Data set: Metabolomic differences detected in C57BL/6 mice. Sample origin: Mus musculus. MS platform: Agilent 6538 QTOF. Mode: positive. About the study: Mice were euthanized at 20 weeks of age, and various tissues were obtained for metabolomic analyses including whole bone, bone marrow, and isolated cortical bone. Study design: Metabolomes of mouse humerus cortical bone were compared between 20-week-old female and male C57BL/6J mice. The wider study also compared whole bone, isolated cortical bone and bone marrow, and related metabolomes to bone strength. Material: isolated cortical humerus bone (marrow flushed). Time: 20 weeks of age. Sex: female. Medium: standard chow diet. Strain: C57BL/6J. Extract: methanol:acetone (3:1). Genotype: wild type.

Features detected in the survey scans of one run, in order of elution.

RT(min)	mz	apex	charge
23.84	333.144	2.0e3	-
23.84	1004.799	1.9e3	-
23.84	901.802	1.9e3	-
23.84	1140.781	1.6e3	-
23.84	1262.721	1.4e3	1
23.86	1016.788	4.2e3	-
23.86	940.806	3.0e3	-
23.86	1043.790	3.0e3	-
23.86	872.825	2.7e3	-
23.86	1220.751	2.2e3	-
23.86	1288.733	1.8e3	-
23.86	867.811	1.6e3	-
23.86	369.258	1.6e3	-
23.86	956.743	1.4e3	-
23.86	153.116	1.3e3	-
23.89	1178.759	8.2e3	-
23.89	1304.706	2.8e3	1
23.89	1372.693	2.6e3	-
23.89	447.283	1.5e3	-
23.89	1018.831	1.5e3	-
23.89	1024.739	1.5e3	-
23.89	930.767	1.4e3	-
23.89	190.039	1.4e3	-
23.91	880.816	4.8e3	-
23.91	162.992	4.6e3	-
23.91	829.804	2.2e3	-
23.91	240.224	1.8e3	-
23.91	910.840	1.4e3	-
23.91	777.808	1.4e3	-
23.93	1102.745	2.7e3	-
23.93	1008.792	2.4e3	-
23.93	981.766	1.8e3	-
23.93	530.847	1.6e3	-
23.93	949.808	1.6e3	-
23.95	703.855	4.1e3	-
23.95	800.848	2.0e3	-
23.95	163.130	1.9e3	-
23.95	199.125	1.5e3	-
23.98	839.832	3.7e3	-
23.98	282.271	2.8e3	-
23.98	1101.756	1.7e3	-
23.98	379.907	1.5e3	-
23.98	113.105	1.4e3	-
23.98	961.807	1.3e3	-
24.00	245.095	3.1e3	-
24.00	678.892	1.8e3	-
24.02	240.230	2.6e3	-
24.02	175.118	2.4e3	-
24.02	269.991	2.3e3	-
24.02	820.762	1.8e3	-
24.02	171.146	1.5e3	-
24.05	437.183	3.2e3	-
24.05	610.902	2.0e3	-
24.05	126.973	2.0e3	-
24.05	814.864	1.7e3	-
24.05	368.417	1.6e3	-
24.05	677.859	1.4e3	-
24.05	385.287	1.4e3	-
24.05	203.061	1.4e3	-
24.05	165.009	1.3e3	-
24.07	404.905	5.6e3	-
24.07	978.830	1.5e3	-
24.07	776.790	1.4e3	-
24.09	499.901	2.6e3	-
24.09	1440.679	2.0e3	-
24.09	664.874	1.6e3	-
24.09	295.936	1.4e3	-
24.11	162.996	3.9e3	-
24.11	666.822	2.0e3	-
24.14	163.130	2.2e3	-
24.14	734.802	1.8e3	-
24.14	116.106	1.5e3	-
24.16	447.901	2.7e3	-
24.16	354.892	2.3e3	-
24.16	693.843	1.9e3	-
24.16	189.134	1.6e3	-
24.16	800.857	1.5e3	-
24.18	166.133	6.6e3	-
24.18	228.954	2.2e3	-
24.18	165.135	1.9e3	-
24.18	746.881	1.8e3	-
24.20	106.955	2.5e3	-
24.20	802.797	1.9e3	-
24.23	499.894	2.7e3	-
24.23	609.871	1.5e3	-
24.25	269.985	2.2e3	-
24.25	252.959	2.0e3	-
24.27	213.139	2.5e3	-
24.27	126.969	1.9e3	-
24.27	596.894	1.8e3	-
24.30	693.834	1.8e3	-
24.32	164.925	2.1e3	-
24.32	596.886	1.4e3	-
24.34	200.945	7.3e3	-
24.34	107.965	4.2e3	-
24.34	311.002	2.0e3	-
24.34	203.061	1.9e3	-
24.34	274.058	1.5e3	-
24.36	355.279	1.8e3	-
24.36	772.841	1.6e3	-
24.39	399.305	1.5e3	-
24.39	1142.742	1.5e3	-
24.39	1022.727	1.4e3	-
24.41	343.216	1.4e3	-
24.43	664.883	1.5e3	-
24.45	162.996	5.5e3	-
24.45	447.894	3.0e3	-
24.48	420.875	7.1e3	-
24.48	315.181	1.5e3	-
24.48	141.134	1.4e3	-
24.50	446.886	2.1e3	-
24.50	399.298	1.5e3	-
24.50	829.804	1.4e3	-
24.50	804.829	1.4e3	-
24.52	161.013	2.0e3	-
24.52	734.802	1.7e3	-
24.52	116.102	1.5e3	-
24.55	540.887	5.7e3	-
24.55	231.053	2.6e3	-
24.55	596.894	1.5e3	-
24.57	802.788	2.0e3	-
24.57	171.182	1.9e3	-
24.57	693.834	1.4e3	-
24.59	245.095	3.2e3	-
24.59	786.826	2.1e3	-
24.61	240.230	2.0e3	-
24.61	355.272	1.4e3	-
24.61	804.838	1.3e3	-
24.64	149.110	2.2e3	-
24.64	379.907	1.7e3	-
24.64	126.973	1.4e3	-
24.66	446.879	1.7e3	-
24.66	368.423	1.5e3	-
24.66	734.793	1.4e3	-
24.68	163.130	2.2e3	-
24.68	761.820	1.3e3	-
24.70	177.010	1.4e3	-
24.73	312.040	2.3e3	-
24.73	274.064	1.4e3	-
24.73	229.138	1.4e3	-
24.75	107.965	5.2e3	-
24.79	499.901	1.5e3	-
24.82	282.271	2.0e3	-
24.84	311.002	1.5e3	-
24.86	355.279	1.5e3	-
